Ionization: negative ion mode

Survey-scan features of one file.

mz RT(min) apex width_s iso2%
357.136 4.00 6.2e1 3 -
325.100 4.00 2.2e1 3 -
121.032 4.00 2.0e1 4 -
209.046 4.01 5.9e1 3 -
734.156 4.01 5.4e1 4 -
836.377 4.01 4.4e1 3 -
103.922 4.01 1.2e1 5 -
530.103 4.02 4.1e1 3 -
829.323 4.02 2.6e1 4 -
811.291 4.02 2.6e1 2 -
895.247 4.02 1.7e1 3 -
799.303 4.02 1.4e1 4 -
161.047 4.03 7.1e1 3 -
813.315 4.03 4.6e1 5 -
473.164 4.03 3.8e1 2 -
527.117 4.03 1.7e1 4 -
101.023 4.03 1.6e1 3 -
551.175 4.03 6.8e1 6 -
352.109 4.03 6.6e1 2 -
193.052 4.04 5.1e1 2 -
975.372 4.04 4.6e1 3 -
468.006 4.04 3.6e1 3 -
447.061 4.04 2.5e1 4 -
739.224 4.04 1.5e1 5 -
879.318 4.05 4.4e1 4 -
115.923 4.06 9.1e0 5 -
786.221 4.07 6.3e1 4 -
102.952 4.07 2.1e1 7 -
183.015 4.07 1.6e1 12 -
681.238 4.08 5.5e1 5 -
747.253 4.08 2.5e1 6 -
491.152 4.08 1.0e1 3 -
193.056 4.09 3.8e1 4 -
476.121 4.09 1.2e1 5 -
475.126 4.10 2.9e1 3 -
855.137 4.11 1.2e1 4 -
385.115 4.12 1.6e1 6 -
533.166 4.13 7.6e1 3 -
667.193 4.14 2.9e1 4 -
102.950 4.14 2.6e1 11 -
